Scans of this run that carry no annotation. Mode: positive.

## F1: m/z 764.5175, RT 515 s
282.2782 216
327.2877 23
385.2805 141
431.3432 20
507.1088 44
579.5322 999
704.5961 26

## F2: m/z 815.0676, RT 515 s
184.0733 56
232.9883 30
324.9048 36
427.0102 594
445.0181 49
518.9285 20
601.1309 25
603.0267 999
621.0367 877
797.0574 601
815.0661 404

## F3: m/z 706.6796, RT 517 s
59.0639 146
333.2758 35
339.2855 36
385.3529 6
407.3159 5
630.6216 41
646.6111 9
648.6301 23
671.5613 18
689.5627 21
704.4500 11
706.6811 999

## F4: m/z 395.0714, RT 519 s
98.9406 132
116.9676 92
140.9874 222
158.9936 155
201.0448 999
219.0550 98
233.9841 29
233.9970 29
293.0143 49
395.0691 632

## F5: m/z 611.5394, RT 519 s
97.1035 36
133.1105 99
147.1193 15
307.2965 376
611.5377 999

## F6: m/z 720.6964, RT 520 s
59.0655 104
59.0738 27
184.0704 73
369.3714 69
579.5107 72
579.5309 505
579.5542 86
644.6242 136
660.6197 92
720.6927 999

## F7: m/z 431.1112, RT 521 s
116.9675 197
134.9784 41
152.9892 30
195.0358 624
237.0832 999
431.1115 79

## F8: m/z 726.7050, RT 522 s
147.1322 81
291.2521 29
308.2974 118
310.3116 460
667.4700 87
709.6284 179
726.6987 999

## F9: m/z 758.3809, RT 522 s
184.0738 178
429.0888 33
758.3842 999

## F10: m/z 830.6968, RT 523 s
116.9685 28
184.0732 134
195.0358 482
618.6241 19
830.6934 999

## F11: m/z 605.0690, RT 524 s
217.0175 999
308.9351 45
411.0462 868
484.9448 28
587.0469 204
605.0647 279

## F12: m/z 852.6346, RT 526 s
184.0720 122
217.0210 97
658.6092 999
669.6188 59
793.6000 159
793.6293 115
852.6272 176

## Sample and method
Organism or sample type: Homo sapiens
Material: plasma
Method: QTOF positive mode
Title: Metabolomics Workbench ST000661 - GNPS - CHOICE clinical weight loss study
